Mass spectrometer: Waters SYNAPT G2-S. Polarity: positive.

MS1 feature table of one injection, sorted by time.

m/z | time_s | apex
365.136 | 752 | 4.5e2
919.691 | 752 | 4.3e2
805.652 | 752 | 3.7e2
598.630 | 752 | 3.6e2
848.770 | 753 | 9.1e2
838.572 | 753 | 7.9e2
824.762 | 753 | 4.3e2
914.680 | 753 | 3.7e2
706.514 | 753 | 3.5e2
780.593 | 754 | 9.9e2
732.502 | 754 | 6.9e2
791.589 | 754 | 6.0e2
577.442 | 754 | 5.6e2
1084.810 | 754 | 5.1e2
815.702 | 754 | 4.1e2
509.455 | 754 | 3.7e2
884.544 | 754 | 3.7e2
780.585 | 755 | 1.0e3
506.317 | 755 | 5.9e2
814.589 | 755 | 5.5e2
766.565 | 755 | 4.6e2
811.761 | 755 | 4.5e2
715.489 | 755 | 4.0e2
831.667 | 755 | 3.8e2
335.167 | 755 | 3.7e2
334.338 | 755 | 3.6e2
533.311 | 756 | 6.7e2
584.611 | 756 | 4.3e2
557.409 | 756 | 4.2e2
850.779 | 756 | 3.5e2
217.105 | 757 | 5.3e2
920.701 | 757 | 5.2e2
820.656 | 757 | 4.0e2
841.724 | 758 | 3.7e2
877.646 | 758 | 3.5e2
509.323 | 760 | 1.3e3
457.272 | 760 | 1.3e3
796.737 | 760 | 1.3e3
874.784 | 760 | 8.5e2
836.768 | 760 | 8.1e2
884.749 | 760 | 6.1e2
870.704 | 760 | 6.1e2
811.751 | 760 | 6.1e2
834.754 | 760 | 6.1e2
809.741 | 760 | 5.5e2
846.752 | 760 | 5.1e2
770.562 | 760 | 5.1e2
806.723 | 760 | 5.0e2
783.725 | 760 | 5.0e2
842.663 | 760 | 4.9e2
849.774 | 760 | 4.8e2
780.713 | 760 | 4.5e2
1085.811 | 760 | 4.4e2
442.300 | 760 | 4.4e2
843.663 | 760 | 4.3e2
825.692 | 760 | 4.3e2
821.743 | 760 | 4.1e2
351.100 | 760 | 3.8e2
827.624 | 760 | 3.8e2
773.664 | 760 | 3.7e2
393.297 | 760 | 3.7e2
830.658 | 760 | 3.7e2
614.486 | 760 | 3.6e2
825.776 | 760 | 3.5e2
401.238 | 761 | 9.4e2
791.577 | 761 | 8.2e2
638.482 | 761 | 6.7e2
898.773 | 761 | 5.5e2
761.604 | 761 | 5.4e2
462.291 | 761 | 5.4e2
900.796 | 761 | 5.3e2
839.573 | 761 | 5.2e2
767.573 | 761 | 4.7e2
1014.767 | 761 | 4.3e2
552.633 | 761 | 3.6e2
1040.782 | 762 | 1.0e3
787.583 | 762 | 8.0e2
788.676 | 762 | 3.7e2
340.085 | 762 | 3.6e2
747.553 | 763 | 6.1e2
766.574 | 763 | 5.8e2
717.507 | 763 | 4.9e2
771.608 | 763 | 4.6e2
896.712 | 763 | 4.5e2
351.142 | 763 | 4.0e2
829.667 | 764 | 1.2e3
794.722 | 764 | 9.7e2
845.688 | 764 | 9.3e2
782.595 | 764 | 8.7e2
970.738 | 764 | 6.7e2
804.655 | 764 | 6.7e2
537.486 | 764 | 5.6e2
430.388 | 764 | 5.2e2
665.388 | 764 | 4.4e2
833.684 | 764 | 4.2e2
485.302 | 764 | 4.0e2
280.097 | 764 | 3.9e2
812.580 | 764 | 3.7e2
871.665 | 764 | 3.6e2
663.452 | 764 | 3.6e2
921.718 | 764 | 3.6e2
840.586 | 765 | 3.0e3
856.559 | 765 | 2.4e3
813.597 | 765 | 1.1e3
796.604 | 765 | 1.1e3
857.694 | 765 | 1.0e3
845.698 | 765 | 8.9e2
811.581 | 765 | 8.1e2
855.685 | 765 | 7.5e2
686.553 | 765 | 6.3e2
645.460 | 765 | 5.8e2
813.636 | 765 | 5.8e2
867.683 | 765 | 5.5e2
776.579 | 765 | 4.7e2
897.721 | 765 | 4.6e2
675.512 | 765 | 4.1e2
350.254 | 765 | 3.8e2
823.313 | 765 | 3.8e2
236.168 | 765 | 3.5e2
817.665 | 766 | 1.7e3
790.651 | 766 | 9.7e2
841.673 | 766 | 8.4e2
833.552 | 766 | 7.8e2
686.559 | 766 | 7.7e2
311.294 | 766 | 4.4e2
883.716 | 766 | 4.3e2
893.691 | 766 | 3.8e2
996.754 | 767 | 2.1e3
789.635 | 767 | 7.7e2
796.616 | 767 | 7.3e2
691.487 | 767 | 5.0e2
859.703 | 767 | 4.3e2
769.592 | 767 | 4.1e2
577.443 | 767 | 4.0e2
815.574 | 768 | 7.3e3
755.498 | 768 | 9.2e2
556.404 | 768 | 7.8e2
395.206 | 768 | 6.4e2
785.568 | 768 | 6.1e2
787.591 | 768 | 5.7e2
842.714 | 768 | 5.3e2
839.282 | 768 | 5.1e2
793.669 | 768 | 5.0e2
488.395 | 768 | 4.0e2
215.126 | 768 | 3.7e2
489.288 | 769 | 6.1e2
927.718 | 769 | 5.8e2
954.734 | 769 | 5.4e2
883.566 | 769 | 4.4e2
872.530 | 769 | 4.0e2
355.284 | 770 | 8.1e3
1075.835 | 770 | 4.4e3
1091.808 | 770 | 4.3e3
383.315 | 770 | 4.0e3
184.073 | 770 | 1.1e3
771.469 | 770 | 7.7e2
898.532 | 770 | 6.4e2
921.730 | 770 | 5.8e2
504.438 | 770 | 5.7e2
898.786 | 770 | 5.4e2
572.488 | 770 | 4.0e2
583.405 | 770 | 4.0e2
931.482 | 770 | 3.9e2
663.460 | 770 | 3.7e2
385.274 | 770 | 3.7e2
844.682 | 771 | 1.2e3
919.706 | 771 | 9.1e2
971.740 | 771 | 5.3e2
776.626 | 771 | 5.3e2
745.536 | 771 | 5.3e2
775.618 | 771 | 4.8e2
895.702 | 771 | 4.7e2
733.519 | 771 | 4.3e2
900.796 | 771 | 4.2e2
896.719 | 771 | 4.0e2
899.551 | 771 | 3.9e2
862.783 | 771 | 3.7e2
570.457 | 771 | 3.6e2
952.727 | 772 | 2.3e3
882.560 | 772 | 7.7e2
899.540 | 772 | 6.4e2
797.742 | 772 | 6.0e2
780.705 | 772 | 5.3e2
309.279 | 772 | 5.1e2
402.357 | 772 | 4.4e2
705.544 | 772 | 3.9e2
731.516 | 772 | 3.8e2
696.576 | 772 | 3.6e2
662.497 | 772 | 3.6e2
793.711 | 772 | 3.5e2
688.487 | 773 | 1.1e3
841.667 | 773 | 1.0e3
871.726 | 773 | 7.4e2
761.571 | 773 | 6.6e2
915.516 | 773 | 5.4e2
326.379 | 773 | 5.3e2
882.675 | 773 | 5.0e2
691.494 | 773 | 4.9e2
787.618 | 773 | 4.8e2
903.729 | 773 | 4.0e2
870.643 | 773 | 3.9e2
917.695 | 773 | 3.8e2
930.478 | 773 | 3.6e2
926.711 | 774 | 1.1e3
171.149 | 774 | 8.0e2
577.334 | 774 | 5.8e2
792.653 | 774 | 5.6e2
240.232 | 774 | 5.4e2
813.600 | 774 | 5.3e2
773.657 | 774 | 3.9e2
745.593 | 774 | 3.9e2
240.268 | 774 | 3.6e2
832.242 | 774 | 3.6e2
785.663 | 774 | 3.6e2
831.681 | 776 | 1.6e3
815.650 | 776 | 1.4e3
869.697 | 776 | 1.3e3
538.359 | 776 | 1.1e3
820.740 | 776 | 1.1e3
551.502 | 776 | 1.0e3
883.690 | 776 | 1.0e3
803.649 | 776 | 1.0e3
705.503 | 776 | 9.7e2
818.674 | 776 | 9.6e2
327.252 | 776 | 9.2e2
830.677 | 776 | 8.3e2
824.767 | 776 | 8.2e2
733.574 | 776 | 6.8e2
726.532 | 776 | 6.8e2
823.757 | 776 | 6.8e2
858.707 | 776 | 6.7e2
677.472 | 776 | 6.1e2
839.292 | 776 | 5.7e2
792.706 | 776 | 5.6e2
914.492 | 776 | 5.1e2
795.724 | 776 | 5.1e2
787.676 | 776 | 5.1e2
754.689 | 776 | 4.9e2
826.628 | 776 | 4.5e2
871.706 | 776 | 4.3e2
914.674 | 776 | 4.3e2
814.642 | 776 | 4.0e2
835.755 | 776 | 3.8e2
892.674 | 776 | 3.7e2
850.784 | 776 | 3.7e2
668.618 | 777 | 6.7e3
827.653 | 777 | 7.9e2
790.640 | 777 | 6.7e2
593.415 | 777 | 5.7e2
762.571 | 777 | 4.9e2
839.650 | 777 | 4.8e2
863.637 | 777 | 4.5e2
703.545 | 777 | 4.3e2
626.659 | 777 | 3.7e2
882.687 | 778 | 1.5e3
843.682 | 778 | 1.4e3
801.692 | 778 | 7.0e2
801.637 | 778 | 7.0e2
829.680 | 778 | 5.5e2
906.688 | 778 | 4.1e2
820.651 | 778 | 4.1e2
842.726 | 778 | 3.7e2
217.105 | 778 | 3.6e2
552.635 | 778 | 3.5e2
838.659 | 779 | 1.0e3
832.689 | 779 | 8.4e2
895.714 | 779 | 7.6e2
891.669 | 779 | 6.5e2
714.585 | 779 | 6.5e2
689.480 | 779 | 5.5e2
877.649 | 779 | 4.5e2
799.676 | 779 | 3.6e2
908.702 | 780 | 2.6e3
929.633 | 780 | 4.5e2
593.424 | 780 | 3.7e2
864.675 | 781 | 2.0e3
133.064 | 781 | 4.3e2
638.609 | 782 | 8.1e2
187.144 | 782 | 6.0e2
172.094 | 782 | 5.7e2
123.044 | 782 | 3.9e2
885.603 | 783 | 6.2e2
150.112 | 783 | 6.1e2
131.064 | 783 | 5.2e2
379.194 | 783 | 3.7e2
335.166 | 783 | 3.6e2
173.078 | 783 | 3.6e2
255.220 | 784 | 3.9e3
194.117 | 784 | 7.0e2
124.087 | 785 | 1.6e3
165.114 | 785 | 7.4e2
207.124 | 785 | 4.7e2
247.167 | 785 | 4.3e2
230.890 | 787 | 6.3e3
144.992 | 787 | 2.9e3
1101.838 | 789 | 6.8e3
1100.421 | 789 | 6.7e3
1166.391 | 789 | 6.3e3
1112.314 | 789 | 5.7e3
1169.576 | 789 | 5.3e3
1169.447 | 789 | 5.3e3
1039.232 | 789 | 4.6e3
1166.511 | 789 | 4.0e3
1100.951 | 789 | 2.9e3
1169.199 | 790 | 8.1e3
985.748 | 790 | 8.1e3
985.643 | 790 | 8.0e3
984.750 | 790 | 7.9e3
982.276 | 790 | 7.9e3
1097.958 | 790 | 7.9e3
985.540 | 790 | 7.8e3
1166.329 | 790 | 7.7e3
1036.733 | 790 | 7.7e3
1166.203 | 790 | 7.3e3
1169.386 | 790 | 7.2e3
1036.682 | 790 | 7.2e3
985.485 | 790 | 7.0e3
1039.344 | 790 | 6.9e3
984.851 | 790 | 6.9e3
1169.324 | 790 | 6.8e3
1169.140 | 790 | 6.7e3
1169.263 | 790 | 6.7e3
1040.569 | 790 | 6.6e3
1097.895 | 790 | 6.4e3
982.329 | 790 | 6.3e3
1100.363 | 790 | 6.2e3
1166.456 | 790 | 6.2e3
984.693 | 790 | 6.1e3
982.433 | 790 | 6.1e3
985.907 | 790 | 6.1e3
1100.777 | 790 | 6.0e3
985.436 | 790 | 5.8e3
1039.289 | 790 | 5.7e3
936.411 | 790 | 5.7e3
1036.956 | 790 | 5.6e3
936.364 | 790 | 5.6e3
982.173 | 790 | 5.6e3
1166.077 | 790 | 5.5e3
1112.435 | 790 | 5.3e3
1169.514 | 790 | 5.1e3
1040.624 | 790 | 5.1e3
982.382 | 790 | 5.0e3
1039.734 | 790 | 5.0e3
936.511 | 790 | 4.9e3
933.214 | 790 | 4.9e3
1039.678 | 790 | 4.7e3
1097.542 | 790 | 4.7e3
1037.071 | 790 | 4.7e3
982.485 | 790 | 4.6e3
982.541 | 790 | 4.6e3
1169.827 | 790 | 4.6e3
1181.649 | 790 | 4.6e3
1181.836 | 790 | 4.5e3
936.258 | 790 | 4.4e3
1097.481 | 790 | 4.3e3
1101.896 | 790 | 4.3e3
1050.686 | 790 | 4.3e3
982.119 | 790 | 4.2e3
1039.785 | 790 | 4.1e3
1166.640 | 790 | 3.8e3
982.064 | 790 | 3.8e3
935.659 | 790 | 3.7e3
984.579 | 790 | 3.7e3
1169.636 | 790 | 3.6e3
933.114 | 790 | 3.6e3
985.063 | 790 | 3.6e3
1181.581 | 790 | 3.4e3
1101.130 | 790 | 3.4e3
1169.886 | 790 | 3.3e3
1100.246 | 790 | 3.2e3
936.562 | 790 | 3.2e3
933.414 | 790 | 3.1e3
985.960 | 790 | 3.1e3
1166.579 | 790 | 3.1e3
1169.700 | 790 | 3.1e3
1098.135 | 790 | 2.6e3
933.309 | 790 | 2.5e3
984.533 | 790 | 2.4e3
1170.764 | 790 | 2.0e3
1099.668 | 790 | 1.8e3
1166.703 | 790 | 1.7e3
936.452 | 790 | 1.7e3
1168.950 | 790 | 1.6e3
1112.611 | 790 | 1.6e3
984.802 | 792 | 7.9e3
1036.626 | 792 | 7.1e3
1097.839 | 792 | 7.1e3
1036.514 | 792 | 6.8e3
1166.137 | 792 | 6.8e3
113.964 | 792 | 6.4e3
1112.200 | 792 | 6.1e3
982.220 | 792 | 6.1e3
1036.566 | 792 | 4.5e3
1181.770 | 792 | 3.9e3
984.649 | 792 | 3.3e3
246.862 | 792 | 3.0e3
933.260 | 792 | 3.0e3
935.857 | 792 | 2.2e3
1050.577 | 793 | 7.5e3
1112.490 | 793 | 7.0e3
